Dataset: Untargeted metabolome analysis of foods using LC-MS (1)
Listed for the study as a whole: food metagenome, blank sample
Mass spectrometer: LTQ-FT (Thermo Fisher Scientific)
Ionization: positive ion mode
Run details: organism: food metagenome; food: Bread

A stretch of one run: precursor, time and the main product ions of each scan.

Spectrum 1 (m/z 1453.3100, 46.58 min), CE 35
strong (>30%): 1208.6276 1380.2622 1413.7212 1418.9470 1426.9543 1437.0969
medium (5-30%): 712.4741 876.5306 919.6251 955.7563 1071.4957 1305.2786 1325.0369 1434.5776

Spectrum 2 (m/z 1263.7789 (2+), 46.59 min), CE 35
strong (>30%): 1892.7249 1969.7987 1997.4093
medium (5-30%): 1245.1777 1936.4691 1951.6444 1955.7792 1960.6993 1967.7029 1969.0465 1977.6000 1981.2081 1985.6511 1999.5074

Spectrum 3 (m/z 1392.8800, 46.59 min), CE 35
strong (>30%): 675.1401 802.2865 1247.5059 1358.6331 1374.4519 1375.1565 1375.9988
medium (5-30%): 425.1300 467.2212 684.3711 1079.3757 1149.5387 1161.5620

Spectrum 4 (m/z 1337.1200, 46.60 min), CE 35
strong (>30%): 484.3637 567.8219 767.5764 1137.3142 1237.1279 1318.0175
medium (5-30%): 1319.3245

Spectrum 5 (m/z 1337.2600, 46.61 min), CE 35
strong (>30%): 635.3075 809.6606 1106.4297
medium (5-30%): 821.2369

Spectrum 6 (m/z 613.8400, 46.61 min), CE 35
strong (>30%): 388.8174 428.6829 472.0869 530.2079 555.3280 578.2250 579.5981 584.4648 586.1440 596.7474 597.6462
medium (5-30%): 245.0164 255.1199 486.3863

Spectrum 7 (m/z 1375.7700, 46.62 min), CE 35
strong (>30%): 1135.7537 1278.9043
medium (5-30%): 666.2874 807.5219 922.5099 959.6493 978.8447 1016.6710 1038.5178 1091.6576 1096.1620 1103.3364 1331.7407 1358.5800

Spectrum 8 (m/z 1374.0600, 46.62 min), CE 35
strong (>30%): 480.7471 1102.3905 1288.3195 1355.7815

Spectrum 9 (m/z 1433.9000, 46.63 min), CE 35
strong (>30%): 693.6282 850.7744 982.3522 1177.7076 1192.1287 1229.4274 1238.4635 1305.6357 1408.8308
medium (5-30%): 1062.9497 1389.9375 1410.0343

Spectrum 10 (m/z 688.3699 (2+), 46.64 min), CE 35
strong (>30%): 550.5257 589.7736 607.2701 762.8027 769.6953 803.4485 826.6096 905.1003 959.6484 1022.6162 1260.8314
medium (5-30%): 339.3542 417.4990 557.3130

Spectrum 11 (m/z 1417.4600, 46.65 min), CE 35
strong (>30%): 553.5566 898.9077 1133.4114 1302.1611 1314.8015
medium (5-30%): 673.2207 940.5471 970.4329 1398.6833 1399.8816

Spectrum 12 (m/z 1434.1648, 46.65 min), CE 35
strong (>30%): 1190.3860 1287.6960 1415.4572

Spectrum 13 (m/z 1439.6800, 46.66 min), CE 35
strong (>30%): 763.4279 1137.0194 1421.8969

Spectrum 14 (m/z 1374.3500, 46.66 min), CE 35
strong (>30%): 658.1541 1002.5920 1246.4205 1345.8711 1356.2146 1356.8389 1357.7983
medium (5-30%): 720.9567 921.0543 1117.4155 1359.1323

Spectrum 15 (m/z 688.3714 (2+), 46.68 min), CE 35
strong (>30%): 550.2651 573.4924 630.8093 803.2950 826.5791 959.6035 1260.7427
medium (5-30%): 417.2336 437.1038 568.5569 607.3365 624.8575 769.7252 939.7962

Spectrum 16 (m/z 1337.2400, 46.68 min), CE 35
strong (>30%): 715.9362 797.1730 913.6769 1076.9955 1292.9573 1308.9884
medium (5-30%): 374.9648 1012.4354 1062.7778

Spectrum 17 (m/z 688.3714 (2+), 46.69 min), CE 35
strong (>30%): 550.1411 573.3843 630.9956 803.2651 826.4711 959.5652 1260.7194
medium (5-30%): 417.1849 437.2320 568.6768 607.3597 769.6005 939.6797 1261.8383

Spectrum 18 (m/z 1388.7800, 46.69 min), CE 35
strong (>30%): 801.5298 1277.7134 1319.3263 1369.6671
medium (5-30%): 795.9410 1139.7714

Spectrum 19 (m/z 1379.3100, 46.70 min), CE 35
strong (>30%): 480.0221 828.8931 961.6445 1119.7219 1137.5847 1263.9382 1281.8816
medium (5-30%): 411.4724 666.3065 1038.9309 1121.5956 1138.6724 1235.6842 1343.9001

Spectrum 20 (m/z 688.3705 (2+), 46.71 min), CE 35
strong (>30%): 209.6038 585.3864 630.8505 653.5580 670.6138 769.2252 1260.6484
medium (5-30%): 377.7421 439.9861 577.0267 579.6511 648.5861 751.6623 959.9134

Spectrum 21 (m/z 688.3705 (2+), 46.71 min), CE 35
strong (>30%): 550.1780 568.4070 573.4423 607.2812 630.7900 803.4048 826.5119 939.7913 959.6042 1260.7313 1261.6268
medium (5-30%): 437.1854 616.8102 631.6899

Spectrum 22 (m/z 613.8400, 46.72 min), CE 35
strong (>30%): 374.2129 389.2471 463.9903 580.9947 588.6857
medium (5-30%): 209.0939 330.1268 386.1970 523.0197 527.4928 564.1255 578.3109 595.4361 597.5154

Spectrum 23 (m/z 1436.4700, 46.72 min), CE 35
strong (>30%): 1394.8938 1414.9352 1418.0414

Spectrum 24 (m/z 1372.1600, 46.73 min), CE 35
strong (>30%): 974.4681 979.3416 1241.2701 1249.3389 1274.7874
medium (5-30%): 712.5916 967.7778 971.2806 1136.9564 1174.2178 1261.2017 1333.1482 1354.8950

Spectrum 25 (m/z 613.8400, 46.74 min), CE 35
strong (>30%): 339.0944 354.1756 389.1124 444.9537 497.5219 536.2987 540.0714 597.1124 600.4628
medium (5-30%): 336.9753 385.2627 495.4770 510.0040 569.5689

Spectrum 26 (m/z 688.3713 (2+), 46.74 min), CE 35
strong (>30%): 550.1558 573.5959 631.0653 826.5480 1260.7197 1261.7435
medium (5-30%): 437.1047 568.3924 607.2110 617.0248 769.5667 803.4306 939.6752 959.5320

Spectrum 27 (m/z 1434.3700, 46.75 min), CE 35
strong (>30%): 611.6934 685.4430 789.3981 1013.2432 1070.1504 1193.6805 1401.1908 1417.0221 1417.7023
medium (5-30%): 480.8727 674.5665 1064.4679

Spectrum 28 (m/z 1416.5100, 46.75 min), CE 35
strong (>30%): 923.3281 946.5945 984.4462 1324.2609 1374.2540
medium (5-30%): 505.0848 522.5930 768.5912 1001.1752 1051.2584 1371.6948 1388.4398 1391.9458 1398.3225

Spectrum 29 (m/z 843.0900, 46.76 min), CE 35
strong (>30%): 381.9076 663.3727 745.5645 775.4977 776.7802 785.0607 785.9357 798.8768 800.0334 803.8005 825.4305 827.8499 828.5248 829.5345

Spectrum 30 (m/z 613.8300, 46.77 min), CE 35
strong (>30%): 389.0977 441.2285 496.0728 515.2676 543.1340 579.2673 595.4709 605.3286
medium (5-30%): 308.0721 341.8869 481.3412 483.3472 499.4642

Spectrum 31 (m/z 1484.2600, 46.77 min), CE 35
strong (>30%): 616.3989 1135.3550 1353.6670
medium (5-30%): 1466.0917

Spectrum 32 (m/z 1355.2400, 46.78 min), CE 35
strong (>30%): 619.0416 970.6890 1052.4120 1070.5828 1113.5867 1302.0511 1338.0598
medium (5-30%): 1243.4204

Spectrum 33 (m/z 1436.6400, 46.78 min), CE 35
strong (>30%): 787.5460 949.7207 971.8035 1121.5894 1353.6312 1399.7817 1402.9717
medium (5-30%): 616.4476 784.1703 1041.8657 1118.9222 1140.3972 1405.5470 1408.0332

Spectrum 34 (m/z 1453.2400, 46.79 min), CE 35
strong (>30%): 503.2932 1123.5581 1170.5546 1434.1615 1435.6140
medium (5-30%): 1180.9216 1323.6780 1330.5262 1333.4116 1434.7917

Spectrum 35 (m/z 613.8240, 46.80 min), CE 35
strong (>30%): 261.2295 365.9769 387.0519 417.0955 475.7824 547.4742 573.9910 580.7138 584.9727
medium (5-30%): 258.9578 356.4332 379.2728 498.2683 567.8654

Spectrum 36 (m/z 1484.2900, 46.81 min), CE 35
strong (>30%): 1466.8014
medium (5-30%): 1225.3131 1285.7351

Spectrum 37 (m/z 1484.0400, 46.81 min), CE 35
strong (>30%): 1353.1624 1412.7644
medium (5-30%): 825.1976 958.6908 1369.1373 1383.9980 1466.0764
weak (<5%): 931.7832

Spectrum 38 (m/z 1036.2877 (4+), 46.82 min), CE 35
strong (>30%): 1878.1674 1990.9730 1994.9987
medium (5-30%): 1944.6158 1952.0634 1976.6913 1980.7030 1993.5712 1997.4916 1999.8040
weak (<5%): 1922.9730 1942.8483 1963.8502 1975.7880

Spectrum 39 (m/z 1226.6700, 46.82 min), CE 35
strong (>30%): 995.4281 1113.6851 1159.2954
medium (5-30%): 522.3513 944.6478 996.6289 1061.0366 1062.3501 1093.6304 1154.1201 1159.9736 1173.7615 1182.2651 1204.2045

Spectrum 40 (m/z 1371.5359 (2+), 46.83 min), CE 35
strong (>30%): 1891.8445 1917.6908 1923.2572 1933.0168 1937.7516 1957.9003 1962.7181 1976.0492 1979.2473 1981.3331 1992.4509 1999.0378
medium (5-30%): 1897.3656 1993.8971

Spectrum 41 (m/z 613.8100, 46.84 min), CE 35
strong (>30%): 437.2541 479.8929 487.2494 523.9053 542.4684 556.8916 571.6318 595.1296 596.7350
medium (5-30%): 201.1320 243.9963 424.4187 502.2602 570.8120

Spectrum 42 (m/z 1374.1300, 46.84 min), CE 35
strong (>30%): 1342.7557 1351.2305
medium (5-30%): 542.7960 580.7958 841.3467 921.6267 1010.6652 1121.9893 1162.0046 1355.3402 1357.8239 1360.6895

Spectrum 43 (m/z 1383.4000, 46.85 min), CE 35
strong (>30%): 411.0439 791.4571 830.4357 1100.4099 1138.7329 1188.2087 1247.6534 1297.4154 1327.1907 1364.4219
medium (5-30%): 1365.2966

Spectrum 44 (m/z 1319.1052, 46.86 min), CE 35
strong (>30%): 539.4167 610.9144 1125.9823 1246.0433
medium (5-30%): 553.9209 700.8039 814.8741 922.5712 950.6538 1091.7842 1206.9988 1285.5770 1291.9666 1302.6035

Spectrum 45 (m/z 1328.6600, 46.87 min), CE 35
strong (>30%): 582.0955 819.4364 963.8420 986.0902 1138.2277 1199.8210 1245.9093
medium (5-30%): 1312.0677

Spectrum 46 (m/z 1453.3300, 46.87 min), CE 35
strong (>30%): 959.4808 1097.5897 1315.9673 1382.6809 1385.5060
medium (5-30%): 912.2371 1029.4595 1083.2322 1254.7253 1258.7695 1290.5378 1383.9766 1408.9065 1434.3204

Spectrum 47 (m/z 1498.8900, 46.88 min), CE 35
strong (>30%): 886.6385 1453.0000 1484.5375

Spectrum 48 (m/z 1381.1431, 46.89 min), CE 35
strong (>30%): 794.5157 820.2384 903.7920 1128.7222 1137.6172 1138.7372 1228.0317 1235.3384 1239.2097 1346.3756 1363.6917
medium (5-30%): 1024.6393 1100.6887 1235.9795

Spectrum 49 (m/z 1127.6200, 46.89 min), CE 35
strong (>30%): 687.0688 692.3910 827.8824 845.8131 923.6986 971.3870 994.1248 1004.7178 1037.7595 1054.6740 1105.2235 1109.3872 1113.6948 1115.8046

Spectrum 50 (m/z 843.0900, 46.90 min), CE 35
strong (>30%): 527.7151 663.3572 790.4224 795.3681 806.8586 820.7020 829.1119 831.4221
medium (5-30%): 531.1461 626.0370 745.3113 762.8795 776.7346 825.4662

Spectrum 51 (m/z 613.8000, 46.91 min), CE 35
strong (>30%): 349.1886 464.9870 513.4095 526.3647 527.7372 570.5174 585.3489 586.2465 596.3309
medium (5-30%): 376.0955 401.0512 467.1812 489.3920 577.5510

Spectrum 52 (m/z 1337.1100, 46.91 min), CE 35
strong (>30%): 601.4500 833.3527 983.2695 1002.5419 1231.4635 1301.7520 1314.2354 1319.7754
medium (5-30%): 1272.7568

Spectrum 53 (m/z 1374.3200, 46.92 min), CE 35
strong (>30%): 743.4031 1317.0090
medium (5-30%): 636.4777 832.1986 839.5839 984.3817 1239.7164 1276.3475 1333.4985 1356.8950
weak (<5%): 720.4347

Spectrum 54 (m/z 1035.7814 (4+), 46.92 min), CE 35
strong (>30%): 1967.1819 1980.5260 1990.5253
medium (5-30%): 1189.3329 1238.2112 1938.1984 1948.4301 1952.4802 1958.0100 1974.3635 1976.2416 1981.1879 1998.2675
weak (<5%): 1975.2174

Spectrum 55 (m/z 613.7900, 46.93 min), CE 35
strong (>30%): 216.9244 486.2843 556.5308 597.4930
medium (5-30%): 469.0643 596.6045 607.8933

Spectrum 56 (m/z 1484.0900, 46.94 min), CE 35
strong (>30%): 771.1328 922.9612 1044.4882 1099.7585 1272.7932 1445.8783 1466.9320
medium (5-30%): 714.2112 734.7863 1010.4344 1072.7268 1190.5691 1448.6276 1461.9567

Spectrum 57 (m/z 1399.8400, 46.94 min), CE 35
strong (>30%): 834.6857 1181.4792 1200.9751 1383.0022
medium (5-30%): 592.7556

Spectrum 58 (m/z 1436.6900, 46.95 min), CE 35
strong (>30%): 950.2433 1010.6705 1197.3164 1318.4175
medium (5-30%): 1305.7004

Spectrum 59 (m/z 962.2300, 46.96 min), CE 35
strong (>30%): 369.1660 780.2509 916.2516
medium (5-30%): 315.3000 397.4130 944.5100

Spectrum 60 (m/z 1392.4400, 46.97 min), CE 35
strong (>30%): 413.8269 667.1279 674.4553 759.3251 1284.4971 1308.5519 1309.2411 1370.1382 1374.0308
medium (5-30%): 609.9271 893.6711 1083.1132
